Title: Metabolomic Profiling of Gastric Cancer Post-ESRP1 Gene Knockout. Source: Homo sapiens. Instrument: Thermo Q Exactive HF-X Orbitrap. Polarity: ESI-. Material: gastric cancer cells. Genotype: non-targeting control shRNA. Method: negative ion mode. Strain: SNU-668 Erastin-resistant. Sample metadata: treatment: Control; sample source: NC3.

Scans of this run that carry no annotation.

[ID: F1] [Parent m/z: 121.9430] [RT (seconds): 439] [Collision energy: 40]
#ProductMz	int %
61.9873	100.0
121.9435	5.1

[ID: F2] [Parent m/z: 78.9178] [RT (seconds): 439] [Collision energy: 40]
#ProductMz	int %
78.9178	100.0
78.9398	0.7

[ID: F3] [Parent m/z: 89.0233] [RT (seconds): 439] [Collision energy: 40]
#ProductMz	int %
59.7232	3.8
67.2278	3.9
89.0233	100.0

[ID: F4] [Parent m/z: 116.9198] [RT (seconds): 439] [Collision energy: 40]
#ProductMz	int %
99.9248	100.0
100.9249	47.3
101.9229	7.9

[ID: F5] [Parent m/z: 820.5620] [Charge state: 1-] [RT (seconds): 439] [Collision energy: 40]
#ProductMz	int %
61.9873	16.0
78.9579	7.5
168.0429	3.5
281.2483	100.0
282.2502	13.9
770.5712	43.6
771.5736	17.9

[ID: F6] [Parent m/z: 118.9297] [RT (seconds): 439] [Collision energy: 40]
#ProductMz	int %
61.9873	100.0

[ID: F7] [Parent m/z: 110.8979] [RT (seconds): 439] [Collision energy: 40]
#ProductMz	int %
63.0733	10.3
68.9945	20.8
110.8983	100.0

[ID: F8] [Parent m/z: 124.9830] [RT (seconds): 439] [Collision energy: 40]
#ProductMz	int %
61.9871	100.0
69.6244	22.2
73.5786	24.2
80.9158	40.9

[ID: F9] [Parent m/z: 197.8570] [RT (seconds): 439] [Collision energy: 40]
#ProductMz	int %
160.8414	29.1
162.8384	100.0
164.8354	19.6

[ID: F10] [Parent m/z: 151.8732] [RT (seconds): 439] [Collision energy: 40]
#ProductMz	int %
78.9176	4.2
92.9270	8.3
94.9272	14.9
107.9568	4.9
108.9444	14.4
110.9250	100.0
111.9255	3.5
118.8989	10.9
120.8954	4.5
123.9512	12.1
124.9481	13.8
151.8731	93.0

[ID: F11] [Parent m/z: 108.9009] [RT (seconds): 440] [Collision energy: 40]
#ProductMz	int %
69.2572	11.4
74.9292	12.0
108.9008	100.0

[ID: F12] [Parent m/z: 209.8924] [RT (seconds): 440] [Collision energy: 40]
#ProductMz	int %
61.9873	100.0

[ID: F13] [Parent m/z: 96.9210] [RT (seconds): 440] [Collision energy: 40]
#ProductMz	int %
96.9197	56.4
96.9590	100.0

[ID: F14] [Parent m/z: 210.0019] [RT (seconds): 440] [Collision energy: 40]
#ProductMz	int %
61.9873	100.0

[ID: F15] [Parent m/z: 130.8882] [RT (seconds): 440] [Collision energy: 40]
#ProductMz	int %
115.9196	1.5
130.8883	100.0

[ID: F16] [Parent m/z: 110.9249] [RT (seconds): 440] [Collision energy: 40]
#ProductMz	int %
68.9949	2.8
110.9250	100.0

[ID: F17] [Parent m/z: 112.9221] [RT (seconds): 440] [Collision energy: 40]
#ProductMz	int %
68.9944	3.9
70.9062	2.3
97.9300	6.0
112.9222	100.0

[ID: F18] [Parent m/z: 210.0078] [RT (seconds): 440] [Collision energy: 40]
#ProductMz	int %
61.9873	100.0

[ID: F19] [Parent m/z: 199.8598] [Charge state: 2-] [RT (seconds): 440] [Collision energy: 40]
#ProductMz	int %
162.8384	85.9
164.8354	100.0
166.8325	6.4
201.8016	17.8

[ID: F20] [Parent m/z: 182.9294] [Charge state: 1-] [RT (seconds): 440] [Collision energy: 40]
#ProductMz	int %
61.9872	100.0
182.9294	57.8

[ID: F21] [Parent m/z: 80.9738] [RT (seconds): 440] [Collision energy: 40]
#ProductMz	int %
80.9157	100.0

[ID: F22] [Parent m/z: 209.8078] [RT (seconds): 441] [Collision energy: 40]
#ProductMz	int %
61.9872	100.0

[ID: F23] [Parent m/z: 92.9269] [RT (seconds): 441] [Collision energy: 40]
#ProductMz	int %
79.9725	2.4
92.9269	100.0

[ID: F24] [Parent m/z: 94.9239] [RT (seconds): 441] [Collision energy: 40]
#ProductMz	int %
79.9556	4.9
94.9227	100.0

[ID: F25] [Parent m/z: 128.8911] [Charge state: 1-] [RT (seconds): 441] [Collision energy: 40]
#ProductMz	int %
128.8563	0.6
128.8912	100.0
128.9282	0.9
128.9341	0.7

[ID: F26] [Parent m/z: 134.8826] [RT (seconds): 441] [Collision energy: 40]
#ProductMz	int %
61.9875	13.3
99.9248	100.0

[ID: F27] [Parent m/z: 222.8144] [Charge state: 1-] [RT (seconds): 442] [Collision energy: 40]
#ProductMz	int %
128.8912	100.0
129.8920	8.5
130.8883	47.6
222.8145	5.8

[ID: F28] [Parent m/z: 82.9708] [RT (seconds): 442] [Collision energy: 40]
#ProductMz	int %
52.7803	100.0
54.9453	99.5
60.3457	92.4

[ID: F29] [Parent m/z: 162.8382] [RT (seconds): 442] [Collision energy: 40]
#ProductMz	int %
61.9874	0.5
135.0059	1.1
162.8383	100.0

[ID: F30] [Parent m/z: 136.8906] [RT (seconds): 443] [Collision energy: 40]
#ProductMz	int %
94.9300	27.1
110.9250	100.0
136.8913	16.9

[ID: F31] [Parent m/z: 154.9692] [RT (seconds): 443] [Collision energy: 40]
#ProductMz	int %
61.9872	100.0

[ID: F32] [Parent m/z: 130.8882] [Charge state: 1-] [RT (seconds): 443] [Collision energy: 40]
#ProductMz	int %
130.8416	0.5
130.8531	1.0
130.8883	100.0
130.9261	0.7
130.9340	0.9

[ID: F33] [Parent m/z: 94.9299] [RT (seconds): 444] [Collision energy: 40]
#ProductMz	int %
60.3729	100.0

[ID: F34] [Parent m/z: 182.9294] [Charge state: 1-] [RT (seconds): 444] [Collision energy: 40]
#ProductMz	int %
61.9873	100.0
182.9295	57.1

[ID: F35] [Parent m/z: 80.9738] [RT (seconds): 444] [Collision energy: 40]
#ProductMz	int %
80.0804	0.7
80.9157	100.0
80.9376	0.9

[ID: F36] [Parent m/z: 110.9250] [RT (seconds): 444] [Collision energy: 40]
#ProductMz	int %
68.9642	1.1
110.9250	100.0

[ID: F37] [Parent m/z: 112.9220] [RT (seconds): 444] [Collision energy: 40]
#ProductMz	int %
97.9303	2.9
99.9650	1.4
112.9221	100.0

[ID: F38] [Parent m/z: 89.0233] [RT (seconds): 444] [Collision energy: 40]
#ProductMz	int %
54.8860	4.3
89.0234	100.0

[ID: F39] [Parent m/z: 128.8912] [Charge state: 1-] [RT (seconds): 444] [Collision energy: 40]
#ProductMz	int %
128.8472	0.6
128.8545	0.8
128.8912	100.0
128.9257	0.8
128.9369	0.7

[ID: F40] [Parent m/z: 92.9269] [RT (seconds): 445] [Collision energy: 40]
#ProductMz	int %
92.9269	100.0

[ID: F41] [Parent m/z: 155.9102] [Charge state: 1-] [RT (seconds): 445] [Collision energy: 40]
#ProductMz	int %
61.9872	100.0
155.9104	66.3

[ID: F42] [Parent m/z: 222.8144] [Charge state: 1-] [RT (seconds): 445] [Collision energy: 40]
#ProductMz	int %
128.8912	100.0
129.8920	8.3
130.8883	48.2
222.8145	5.6

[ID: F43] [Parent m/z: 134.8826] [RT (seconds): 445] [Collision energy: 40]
#ProductMz	int %
84.8904	0.8
92.0243	2.2
92.9586	1.7
99.9244	4.2
134.8831	100.0

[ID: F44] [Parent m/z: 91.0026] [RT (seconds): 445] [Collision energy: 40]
#ProductMz	int %
75.7517	99.6
85.7610	100.0

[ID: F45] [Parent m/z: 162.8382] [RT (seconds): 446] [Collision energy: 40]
#ProductMz	int %
60.9686	0.8
61.9870	1.2
76.9636	1.0
92.9592	3.0
104.9589	1.0
118.9740	0.9
120.9540	3.1
122.9520	0.5
134.9857	0.7
135.0058	16.3
135.0410	0.6
136.0073	2.5
137.0033	3.2
147.0437	0.7
162.8386	100.0

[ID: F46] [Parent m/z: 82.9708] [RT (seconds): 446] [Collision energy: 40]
#ProductMz	int %
50.0543	90.7
50.0726	92.8
50.9396	86.5
55.9923	98.1
56.9230	100.0
59.0690	89.6
64.0775	86.9
73.0782	83.8
79.9108	97.9

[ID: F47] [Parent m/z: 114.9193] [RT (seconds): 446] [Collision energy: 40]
#ProductMz	int %
70.9977	16.3
73.0291	4.2
74.9924	5.0
86.9928	39.3
99.9247	92.8
100.9242	6.3
102.9877	100.0
103.9888	16.3
104.9851	11.0
114.9188	44.0

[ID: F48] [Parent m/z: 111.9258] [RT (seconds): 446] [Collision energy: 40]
#ProductMz	int %
111.9256	100.0

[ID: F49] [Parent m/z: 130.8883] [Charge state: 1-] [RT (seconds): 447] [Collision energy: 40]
#ProductMz	int %
86.9926	0.6
102.9876	4.4
103.9886	0.5
115.9196	2.1
130.8883	100.0

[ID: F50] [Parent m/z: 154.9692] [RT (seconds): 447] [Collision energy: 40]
#ProductMz	int %
61.9873	100.0
112.9222	15.5
127.9829	4.3

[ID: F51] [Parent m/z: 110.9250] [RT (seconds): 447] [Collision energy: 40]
#ProductMz	int %
84.9444	1.8
110.9250	100.0

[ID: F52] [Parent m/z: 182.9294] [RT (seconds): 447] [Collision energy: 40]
#ProductMz	int %
61.9873	100.0
182.9294	51.6

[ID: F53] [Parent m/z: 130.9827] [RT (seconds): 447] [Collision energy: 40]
#ProductMz	int %
86.9925	15.2
102.9877	100.0
103.9889	18.3
115.9196	48.8

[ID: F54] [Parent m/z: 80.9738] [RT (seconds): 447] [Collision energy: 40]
#ProductMz	int %
56.4877	100.0

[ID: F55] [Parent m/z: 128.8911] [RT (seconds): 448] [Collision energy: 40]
#ProductMz	int %
102.9878	2.5
128.8912	100.0

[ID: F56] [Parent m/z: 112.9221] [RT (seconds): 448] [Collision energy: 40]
#ProductMz	int %
59.9638	2.0
70.9977	4.1
86.9925	8.2
102.9878	25.0
112.9221	100.0

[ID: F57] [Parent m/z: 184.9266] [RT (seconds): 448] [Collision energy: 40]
#ProductMz	int %
61.9872	100.0
80.9154	3.2
184.9267	65.6

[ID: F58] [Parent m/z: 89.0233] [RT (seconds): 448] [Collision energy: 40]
#ProductMz	int %
61.5792	1.9
71.0125	3.4
87.0071	2.4
89.0233	100.0

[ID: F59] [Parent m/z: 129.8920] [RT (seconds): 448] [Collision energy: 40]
#ProductMz	int %
86.9926	3.2
102.9877	26.1
129.8920	100.0

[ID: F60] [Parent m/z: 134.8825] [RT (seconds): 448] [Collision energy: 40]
#ProductMz	int %
62.8879	25.8
80.0745	31.3
92.0242	77.1
92.9586	60.4
99.9245	100.0

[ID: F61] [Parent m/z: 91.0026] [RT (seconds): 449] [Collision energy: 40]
#ProductMz	int %
90.9322	100.0

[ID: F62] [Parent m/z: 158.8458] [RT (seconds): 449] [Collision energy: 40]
#ProductMz	int %
61.9873	53.0
70.9978	9.2
86.9927	18.4
100.9324	6.4
102.9877	29.7
103.9884	4.0
114.9877	18.0
115.9195	6.5
130.9827	100.0
131.9837	14.2
132.9802	5.9
158.8457	30.5

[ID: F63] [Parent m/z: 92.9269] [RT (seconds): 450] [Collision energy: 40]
#ProductMz	int %
73.3021	5.9
79.9557	5.4
92.9270	100.0
